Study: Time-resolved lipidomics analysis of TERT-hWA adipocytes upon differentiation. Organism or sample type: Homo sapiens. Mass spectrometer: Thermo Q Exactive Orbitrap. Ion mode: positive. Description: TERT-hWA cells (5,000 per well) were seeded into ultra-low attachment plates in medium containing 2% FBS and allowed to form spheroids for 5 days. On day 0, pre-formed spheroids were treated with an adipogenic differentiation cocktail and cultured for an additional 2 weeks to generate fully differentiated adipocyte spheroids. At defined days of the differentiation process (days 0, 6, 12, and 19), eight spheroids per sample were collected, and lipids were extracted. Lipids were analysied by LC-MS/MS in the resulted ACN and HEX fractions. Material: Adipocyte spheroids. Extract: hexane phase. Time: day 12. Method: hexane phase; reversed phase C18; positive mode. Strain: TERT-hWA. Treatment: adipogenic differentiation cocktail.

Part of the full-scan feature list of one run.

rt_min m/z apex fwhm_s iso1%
18.83 363.172 1.1e5 519 -
18.83 309.203 1.1e5 38 -
18.83 972.800 1.0e5 16 -
18.83 974.812 1.0e5 32 -
18.83 838.838 9.1e4 43 -
18.83 317.115 7.8e4 22 -
18.83 559.517 7.3e4 24 -
18.83 352.248 6.6e4 22 -
18.83 709.516 6.6e4 27 -
18.83 443.334 6.2e4 38 -
18.83 694.833 6.2e4 24 -
18.83 310.913 5.7e4 27 -
18.83 425.215 5.5e4 32 -
18.83 267.158 5.5e4 27 -
18.88 566.889 4.1e5 51 -
18.88 488.872 4.0e5 38 -
18.88 284.961 3.8e5 270 -
18.88 324.217 3.7e5 40 19
18.88 259.191 3.3e5 459 -
18.88 946.784 2.6e5 30 60
18.88 1077.695 2.5e5 14 84
18.88 358.201 2.4e5 38 33
18.88 576.535 2.1e5 35 40
18.88 1100.770 2.0e5 14 84
18.88 464.374 1.8e5 40 -
18.88 410.856 1.8e5 35 -
18.88 801.638 1.7e5 11 57
18.88 437.875 1.3e5 32 -
18.88 255.059 1.3e5 24 -
18.88 374.063 1.0e5 51 -
18.88 372.066 1.0e5 40 -
18.88 416.374 1.0e5 49 -
18.88 828.811 9.8e4 49 -
18.88 682.805 9.8e4 43 -
18.88 393.298 9.1e4 19 -
18.88 951.741 8.8e4 22 -
18.88 281.174 7.7e4 54 -
18.88 504.361 7.1e4 32 -
18.88 252.997 6.6e4 38 -
18.88 378.900 6.5e4 24 -
18.88 684.803 6.3e4 22 -
18.88 587.549 6.3e4 30 -
18.88 646.459 5.5e4 40 -
18.92 863.710 4.0e5 22 64
18.92 331.002 3.9e5 59 -
18.92 731.598 3.7e5 13 48
18.92 335.125 3.2e5 35 21
18.92 556.860 3.1e5 38 -
18.92 950.815 2.9e5 14 71
18.92 383.204 2.8e5 38 -
18.92 692.834 1.9e5 46 -
18.92 569.433 1.9e5 16 -
18.92 379.916 1.8e5 38 -
18.92 429.240 1.6e5 27 -
18.92 583.879 1.6e5 48 -
18.92 330.009 1.3e5 381 -
18.92 441.298 1.1e5 27 -
18.92 558.857 1.1e5 38 -
18.92 493.409 1.1e5 59 -
18.92 344.865 1.0e5 32 -
18.92 369.888 1.0e5 35 -
18.92 480.841 9.9e4 30 -
18.92 358.250 9.7e4 32 -
18.92 505.863 9.5e4 27 -
18.92 548.828 9.0e4 30 -
18.92 363.252 8.9e4 389 -
18.92 274.881 8.6e4 27 -
18.92 380.279 8.1e4 35 -
18.92 351.099 7.9e4 19 -
18.92 685.435 7.8e4 22 -
18.92 301.900 7.5e4 24 -
18.92 264.928 7.0e4 30 -
18.92 651.866 6.9e4 30 -
18.92 261.110 6.4e4 40 -
18.92 274.171 6.3e4 27 -
18.92 372.136 6.2e4 16 -
18.96 624.847 2.5e5 43 -
18.96 648.463 1.0e5 49 -
18.96 286.907 8.9e4 27 -
18.96 351.243 7.9e4 22 -
18.96 284.267 7.7e4 484 -
18.96 687.203 6.9e4 49 -
18.96 752.789 5.4e4 30 -
19.01 1128.804 2.3e5 11 87
19.01 755.696 1.4e5 16 -
19.01 526.362 1.3e5 83 -
19.01 279.180 1.0e5 373 -
19.01 370.128 8.6e4 48 -
19.01 305.252 6.8e4 46 -
19.05 910.785 2.1e5 16 -
19.05 980.860 2.0e5 11 -
19.05 393.288 1.6e5 81 -
19.05 952.828 1.2e5 19 -
19.05 527.435 1.1e5 411 -
19.05 912.797 1.1e5 13 -
19.05 513.419 7.1e4 27 -
19.05 281.165 6.0e4 40 -
19.10 1055.671 4.1e5 13 58
19.10 936.689 2.2e5 11 66
19.10 954.842 1.9e5 13 -
19.10 1123.652 1.6e5 11 -
19.10 940.836 1.5e5 11 -
19.10 296.207 1.0e5 198 -
19.14 829.726 3.8e5 11 52
19.14 962.837 3.4e5 13 45
19.14 949.800 3.3e5 16 -
19.14 977.655 2.0e5 13 -
19.14 251.200 1.1e5 65 -
19.14 628.501 1.1e5 24 -
19.14 554.176 9.6e4 311 -
19.14 322.222 9.3e4 19 -
19.19 318.191 7.9e4 19 -
19.23 293.196 1.6e5 270 -
19.23 526.863 1.3e5 43 -
19.28 291.253 2.1e5 953 -
19.28 333.300 1.3e5 163 -
19.36 885.652 3.6e5 21 -
19.36 577.520 2.4e5 16 -
19.36 314.269 2.3e5 398 -
19.36 311.257 1.7e5 56 -
19.36 253.180 1.2e5 67 -
19.36 269.175 1.1e5 91 -
19.36 377.325 1.1e5 29 -
19.41 285.242 9.6e4 59 -
19.45 308.280 3.9e5 1004 -
19.45 439.383 1.7e5 924 -
19.50 777.699 4.2e5 8 -
19.50 884.653 3.6e5 30 -
19.50 894.752 3.3e5 35 -
19.50 920.702 3.1e5 16 -
19.50 540.448 1.8e5 1170 -
19.54 573.487 1.8e5 22 -
19.59 582.510 4.0e5 43 42
19.59 846.822 2.9e5 19 -
19.59 852.798 2.5e5 16 -
19.59 495.440 1.8e5 11 -
19.59 585.527 1.5e5 38 -
19.59 1003.637 1.3e5 13 -
19.59 513.419 1.0e5 43 -
19.63 910.784 3.1e5 11 76
19.63 974.813 1.3e5 38 -
19.63 807.728 1.3e5 38 -
19.63 911.676 1.1e5 11 -
19.63 315.253 1.0e5 43 -
19.63 283.226 7.0e4 19 -
19.68 272.186 1.2e5 478 -
19.68 571.460 9.5e4 43 -
19.68 363.252 9.4e4 46 -
19.68 850.700 8.2e4 21 -
19.68 267.158 6.7e4 27 -
19.72 943.717 2.4e5 16 73
19.72 881.697 2.2e5 21 53
19.72 956.865 1.7e5 35 -
19.72 789.635 1.7e5 19 -
19.72 556.494 1.4e5 43 -
19.72 255.195 1.1e5 64 -
19.72 433.332 8.9e4 40 -
19.72 257.190 8.6e4 69 -
19.72 554.176 7.7e4 46 -
19.72 790.693 7.6e4 30 -
19.72 318.191 6.2e4 38 -
19.77 778.730 1.6e5 16 65
19.77 844.678 1.4e5 32 -
19.77 403.233 1.4e5 207 -
19.77 351.243 1.1e5 35 -
19.77 583.378 1.0e5 38 -
19.77 263.081 7.9e4 43 -
19.77 431.917 7.8e4 27 -
19.81 702.865 1.8e5 43 -
19.81 760.821 1.4e5 32 -
19.81 982.878 1.3e5 27 -
19.81 699.258 1.1e5 40 -
19.81 292.284 9.7e4 43 -
19.81 682.808 9.5e4 30 -
19.81 515.891 9.0e4 30 -
19.86 834.837 1.8e5 13 63
19.86 358.201 1.7e5 35 -
19.86 834.672 1.5e5 16 -
19.86 907.699 1.4e5 13 -
19.86 787.678 1.1e5 27 -
19.86 412.853 9.7e4 30 -
19.86 828.806 8.8e4 30 -
19.86 298.347 8.8e4 35 -
19.86 480.841 8.1e4 16 -
19.86 309.204 8.0e4 30 -
19.86 380.279 7.5e4 19 -
19.86 322.186 7.4e4 32 -
19.86 750.796 7.3e4 13 -
19.86 378.900 6.4e4 32 -
19.86 358.250 6.1e4 24 -
19.90 436.342 4.0e5 38 32
19.90 488.872 3.8e5 35 -
19.90 823.681 3.7e5 27 54
19.90 284.961 3.6e5 51 -
19.90 492.405 3.0e5 43 38
19.90 324.217 3.0e5 38 -
19.90 556.860 2.8e5 38 -
19.90 955.772 2.5e5 16 65
19.90 634.877 2.5e5 40 -
19.90 335.125 2.4e5 24 -
19.90 917.698 1.9e5 13 -
19.90 692.835 1.8e5 40 -
19.90 891.739 1.8e5 29 73
19.90 354.894 1.6e5 35 -
19.90 299.110 1.6e5 46 -
19.90 379.916 1.6e5 35 -
19.90 422.882 1.5e5 35 -
19.90 478.844 1.0e5 24 -
19.90 770.850 1.0e5 32 -
19.90 437.875 1.0e5 30 -
19.90 546.831 9.7e4 38 -
19.90 416.373 9.4e4 24 -
19.90 425.365 9.2e4 46 -
19.90 429.240 9.1e4 19 -
19.90 708.510 9.1e4 16 -
19.90 626.843 8.9e4 30 -
19.90 372.066 8.1e4 21 -
19.90 971.743 8.1e4 13 -
19.90 370.129 8.0e4 46 -
19.90 257.136 8.0e4 30 -
19.90 286.907 7.3e4 16 -
19.90 274.881 7.1e4 16 -
19.90 251.164 6.9e4 21 -
19.95 447.904 1.6e5 32 -
19.95 311.929 1.5e5 32 -
19.95 464.373 1.5e5 38 -
19.95 410.856 1.5e5 30 -
19.95 414.313 1.2e5 32 -
19.95 583.878 1.2e5 46 -
19.95 771.650 1.2e5 19 -
19.95 490.869 1.1e5 35 -
19.95 295.227 1.1e5 43 -
19.95 369.887 1.0e5 30 -
19.95 942.848 1.0e5 24 -
19.95 319.224 9.8e4 43 -
19.95 372.319 9.8e4 43 -
19.95 351.577 9.5e4 35 -
19.95 614.819 8.9e4 30 -
19.95 648.461 8.6e4 38 -
19.95 441.297 7.7e4 16 -
19.95 261.242 7.3e4 43 -
19.95 335.221 7.1e4 37 -
19.95 320.316 7.0e4 40 -
19.95 313.162 6.7e4 19 -
19.95 272.258 6.5e4 13 -
19.95 641.838 6.0e4 19 -
19.99 912.801 4.0e5 40 75
19.99 829.668 3.4e5 13 57
19.99 284.910 2.1e5 38 -
19.99 624.848 2.1e5 43 -
19.99 576.534 1.7e5 30 -
19.99 815.786 1.2e5 11 -
19.99 328.081 1.2e5 43 -
19.99 342.868 1.2e5 30 -
19.99 1128.798 1.0e5 13 74
19.99 420.319 9.4e4 35 -
19.99 560.423 8.9e4 40 -
19.99 558.857 8.8e4 30 -
19.99 374.063 8.8e4 30 -
19.99 271.227 8.5e4 51 -
19.99 750.558 8.4e4 32 -
19.99 386.151 8.3e4 43 -
19.99 344.866 8.1e4 27 -
19.99 428.199 7.9e4 35 -
19.99 838.838 7.7e4 27 -
19.99 313.236 7.0e4 27 -
19.99 332.206 7.0e4 27 -
19.99 272.941 6.6e4 16 -
20.04 945.731 3.8e5 19 64
20.04 953.833 3.0e5 21 43
20.04 306.243 1.1e5 1028 -
20.04 457.277 1.1e5 48 -
20.04 1130.812 8.5e4 11 -
20.04 552.196 8.1e4 29 -
20.04 332.279 7.1e4 19 -
20.08 857.762 1.7e5 11 -
20.08 976.829 1.3e5 21 89
20.08 879.828 1.1e5 11 -
20.08 765.576 1.0e5 35 -
20.08 265.216 9.7e4 56 -
20.08 399.308 9.3e4 29 -
20.08 760.218 9.2e4 40 -
20.08 389.345 5.9e4 24 -
20.13 603.535 3.3e5 16 51
20.13 875.674 2.8e5 13 -
20.13 1015.714 2.6e5 13 68
20.13 1083.701 2.2e5 13 84
20.13 990.873 2.1e5 11 62
20.13 313.366 1.7e5 507 -
20.13 915.820 1.5e5 24 -
20.13 964.722 1.4e5 11 66
20.13 1073.675 1.3e5 11 -
20.13 1151.689 1.3e5 11 -
20.17 906.759 3.3e5 24 -
20.17 937.701 2.5e5 16 -
20.17 875.903 2.4e5 16 -
20.17 411.172 7.4e4 43 -
20.17 281.165 7.3e4 48 -
20.21 462.147 1.1e5 40 -
20.21 377.327 1.1e5 261 -
20.26 938.702 3.0e5 29 64
20.26 324.274 2.0e5 53 -
20.26 422.290 9.4e4 69 -
20.30 364.342 2.2e5 787 -
20.30 979.669 1.6e5 16 -
20.30 1125.673 1.5e5 16 -
20.30 283.190 7.9e4 56 -
20.35 1057.689 4.1e5 19 57
20.35 834.544 2.9e5 16 -
20.35 835.518 1.7e5 13 -
20.35 399.250 1.2e5 414 -
20.35 283.227 1.1e5 27 -
20.35 583.377 1.1e5 120 -
20.35 469.393 9.7e4 54 -
20.39 850.885 3.7e5 16 -
20.39 863.365 2.3e5 16 -
20.39 864.392 1.6e5 13 -
20.39 256.175 1.6e5 74 -
20.39 326.254 1.3e5 59 -
20.44 380.337 3.1e5 1119 -
20.44 902.740 1.5e5 19 -
20.44 270.279 1.3e5 80 -
20.48 351.330 1.5e5 123 -
20.48 352.306 1.2e5 782 -
20.48 612.556 8.8e4 32 -
20.52 822.584 2.5e5 16 -
20.52 824.865 1.7e5 18 -
20.52 611.545 1.3e5 26 -
20.52 395.357 1.3e5 784 -
20.52 948.733 1.2e5 18 -
20.52 409.372 9.6e4 782 -
20.52 388.254 7.2e4 120 -
20.52 312.253 5.5e4 27 -
20.57 361.222 3.8e5 878 -
20.57 938.837 2.8e5 16 -
20.57 730.584 2.5e5 13 -
20.57 585.528 1.9e5 56 -
20.57 1099.662 1.7e5 18 -
20.57 953.656 1.5e5 21 -
20.57 658.511 1.3e5 773 -
20.57 290.284 8.3e4 29 -
20.57 541.451 7.5e4 18 -
20.61 1031.674 3.7e5 18 67
20.61 313.274 1.7e5 800 -
20.61 600.469 1.4e5 790 -
20.61 1021.641 1.2e5 16 -
20.61 253.216 1.2e5 790 -
20.66 610.541 2.5e5 40 -
20.66 483.409 1.5e5 1052 -
20.66 295.227 1.4e5 728 -
20.70 796.801 3.1e5 16 -
20.70 255.196 1.1e5 723 -
20.70 767.695 1.0e5 29 -
20.74 286.238 1.2e5 489 -
20.74 296.207 9.4e4 728 -
20.79 584.525 3.8e5 64 -
20.79 894.759 2.6e5 40 26
20.79 288.181 8.3e4 34 -
20.79 251.127 7.0e4 51 -
20.83 978.847 1.4e5 35 70
20.83 811.717 1.4e5 16 -
20.83 628.500 8.1e4 720 -
20.83 256.850 8.0e4 45 -
20.83 251.164 7.2e4 51 -
20.83 516.426 6.8e4 19 -
20.83 260.194 6.6e4 13 -
20.88 883.715 4.1e5 19 53
20.88 896.713 2.0e5 21 -
20.88 947.746 1.8e5 16 56
20.92 893.758 2.7e5 32 -
20.92 366.263 8.0e4 21 -
20.92 462.147 6.9e4 24 -
20.97 841.668 3.0e5 27 56
20.97 815.710 2.5e5 27 65
20.97 780.743 1.8e5 19 57
20.97 576.535 1.2e5 27 -
20.97 839.712 1.1e5 19 -
20.97 255.058 1.0e5 19 -
20.97 558.857 8.9e4 27 -
20.97 903.741 8.5e4 16 -
20.97 505.863 8.0e4 24 -
20.97 441.297 8.0e4 29 -
20.97 750.794 7.9e4 29 -
20.97 286.907 7.7e4 27 -
20.97 651.867 7.0e4 13 -
20.97 646.459 6.5e4 32 -
21.01 940.833 2.2e5 24 60
21.01 268.212 2.0e5 686 -
21.01 358.201 1.8e5 32 -
21.01 300.217 9.1e4 381 -
21.01 429.240 8.6e4 19 -
21.01 352.248 8.4e4 37 -
21.01 284.993 7.1e4 19 -
21.01 272.941 6.9e4 24 -
21.01 338.269 6.5e4 32 -
21.06 857.700 3.0e5 16 68
21.06 957.788 1.1e5 24 -
21.06 480.841 9.8e4 19 -
21.06 513.419 9.4e4 69 -
21.06 682.806 9.2e4 24 -
